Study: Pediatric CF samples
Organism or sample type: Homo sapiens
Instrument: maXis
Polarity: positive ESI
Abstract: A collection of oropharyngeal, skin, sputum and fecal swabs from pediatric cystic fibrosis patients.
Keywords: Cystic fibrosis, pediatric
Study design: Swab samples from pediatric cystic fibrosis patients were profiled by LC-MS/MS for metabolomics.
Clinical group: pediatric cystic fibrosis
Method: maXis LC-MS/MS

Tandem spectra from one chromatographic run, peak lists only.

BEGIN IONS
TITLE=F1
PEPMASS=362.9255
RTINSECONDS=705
91.056 104
105.034 879
106.038 134
111.043 84
158.962 73
163.076 999
163.111 64
164.081 303
193.119 54
226.953 74
243.098 271
244.109 50
275.146 75
277.167 49
306.282 74
315.092 63
361.203 53
END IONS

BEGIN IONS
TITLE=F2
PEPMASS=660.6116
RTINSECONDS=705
111.117 71
121.104 92
135.105 84
183.100 75
205.122 76
227.198 340
233.023 73
233.185 96
237.140 89
247.083 67
247.110 96
249.119 72
266.979 77
270.245 98
309.271 235
311.186 90
311.296 999
312.305 251
317.181 133
343.228 97
345.211 183
357.299 89
365.132 99
366.147 75
374.220 104
375.245 101
375.385 72
389.260 93
396.377 71
467.301 89
553.340 76
564.407 91
584.930 69
615.388 83
657.496 184
658.515 220
END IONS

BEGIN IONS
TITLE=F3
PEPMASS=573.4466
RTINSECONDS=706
89.060 37
109.098 35
133.079 23
162.136 24
175.091 28
177.131 20
187.136 25
211.111 29
211.135 24
227.199 999
228.205 65
233.113 264
233.224 21
234.112 26
261.112 48
261.143 59
263.163 39
269.236 27
271.259 38
280.226 24
289.177 28
291.192 138
292.175 23
292.205 36
295.301 24
303.912 26
318.373 34
320.721 29
323.909 24
337.102 50
338.102 25
365.133 94
405.084 29
409.360 21
571.464 39
573.442 98
END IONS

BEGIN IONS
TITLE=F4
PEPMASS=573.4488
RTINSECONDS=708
91.057 30
109.104 41
113.046 36
125.093 35
167.144 39
177.007 37
225.180 35
227.202 999
228.208 65
229.818 32
231.092 30
233.076 39
233.114 783
234.120 65
240.844 35
243.055 46
255.924 29
257.150 39
261.108 82
261.144 140
262.147 54
262.858 32
269.248 55
289.184 42
291.188 294
310.277 33
311.302 39
326.292 33
337.103 106
338.104 48
365.133 110
366.138 47
377.296 34
432.289 54
475.403 48
573.448 261
END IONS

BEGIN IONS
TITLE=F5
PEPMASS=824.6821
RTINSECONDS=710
111.118 62
127.153 59
133.088 55
136.122 56
177.125 83
183.101 48
193.125 53
226.952 46
227.037 57
239.170 49
252.817 71
255.232 999
255.300 52
256.211 45
256.237 162
265.137 47
271.196 63
283.181 47
329.293 59
344.294 46
347.268 50
387.314 52
405.343 56
429.257 45
448.293 66
452.289 63
485.387 46
511.410 44
554.353 47
563.120 54
699.374 46
758.540 51
795.558 61
822.575 71
822.670 105
824.678 182
END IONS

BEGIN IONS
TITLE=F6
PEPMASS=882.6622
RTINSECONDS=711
99.081 90
110.111 99
139.096 92
163.146 91
177.104 103
186.123 199
233.178 137
259.206 128
271.223 89
309.202 96
317.217 105
325.193 93
332.735 151
337.111 120
383.924 121
429.279 86
448.343 88
459.324 129
466.292 108
505.337 94
543.420 111
554.364 102
565.450 100
566.390 87
566.426 160
583.461 102
679.482 100
701.488 101
879.650 171
879.737 113
880.258 111
880.611 119
880.656 217
880.738 107
880.941 156
882.671 999
END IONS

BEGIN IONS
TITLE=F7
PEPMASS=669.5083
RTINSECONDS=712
125.095 62
129.051 68
145.102 68
161.132 80
183.097 76
227.165 70
243.186 80
249.138 60
253.924 61
315.225 63
316.260 62
325.200 116
353.252 77
359.215 89
361.242 70
361.297 75
365.132 201
366.132 67
367.216 63
371.228 63
381.280 62
383.224 70
384.298 62
385.234 999
386.240 135
387.240 140
389.230 105
411.358 67
414.289 63
552.366 76
651.680 91
665.555 101
666.566 261
667.114 101
667.491 104
667.555 257
END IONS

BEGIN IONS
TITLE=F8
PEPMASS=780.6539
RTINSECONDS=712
113.132 59
123.119 54
133.083 73
134.120 55
157.122 49
170.106 51
177.113 60
202.898 51
231.129 66
233.180 91
255.232 999
256.232 101
271.259 52
277.182 60
284.268 53
289.134 58
297.225 57
299.258 128
309.259 62
333.320 61
355.285 66
397.188 56
403.164 50
409.313 65
437.304 53
447.270 55
463.379 50
573.380 55
644.537 57
710.989 58
714.530 50
764.593 87
777.607 119
778.541 136
778.603 185
780.643 344
END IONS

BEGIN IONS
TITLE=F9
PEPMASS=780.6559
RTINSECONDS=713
111.117 69
115.084 95
147.121 58
149.095 58
157.123 143
216.916 92
227.135 61
227.205 82
232.185 79
238.123 60
249.188 61
255.200 104
255.232 999
256.232 221
277.183 66
279.190 71
299.255 107
319.254 71
349.193 64
367.226 61
370.240 58
387.310 71
396.149 58
423.486 65
430.297 61
438.286 60
463.429 85
497.420 70
501.308 64
648.095 88
713.499 115
738.514 71
777.129 98
777.557 301
778.567 151
780.654 186
END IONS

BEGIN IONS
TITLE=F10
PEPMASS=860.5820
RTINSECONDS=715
115.076 64
117.092 128
175.132 146
206.140 65
213.154 62
233.174 116
273.703 75
322.203 108
332.212 64
337.101 66
380.263 82
409.261 126
421.346 72
425.374 73
438.288 118
467.308 65
496.325 96
505.337 160
526.347 72
554.880 73
561.358 87
563.372 123
583.878 62
621.424 62
622.421 65
679.460 97
680.614 104
681.624 68
737.510 81
792.592 999
793.598 433
795.537 104
814.578 62
853.580 160
857.706 70
858.599 84
END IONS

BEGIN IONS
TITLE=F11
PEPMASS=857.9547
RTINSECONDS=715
101.096 101
117.090 137
137.105 94
157.126 319
175.133 229
176.137 143
191.128 90
192.159 107
195.144 152
214.137 85
217.101 87
231.163 100
233.170 323
234.175 90
273.192 91
291.218 209
308.247 131
349.258 137
403.275 99
418.305 79
427.275 83
427.300 94
438.293 122
442.369 93
447.288 94
479.014 85
541.424 100
563.386 107
680.463 85
792.599 999
793.589 314
794.594 132
854.585 155
854.678 181
855.598 138
855.671 147
END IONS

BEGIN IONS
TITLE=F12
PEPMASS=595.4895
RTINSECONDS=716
115.084 129
123.082 58
151.074 77
175.112 58
184.984 69
209.120 70
211.054 57
232.906 85
247.139 93
279.231 99
281.204 90
283.118 70
299.155 58
300.163 92
305.141 87
308.259 52
311.196 97
311.316 82
314.278 62
320.236 60
323.266 65
324.257 84
337.106 75
337.175 72
338.108 51
340.302 70
412.358 57
494.429 54
526.332 62
537.447 51
538.592 58
593.502 186
595.488 999
END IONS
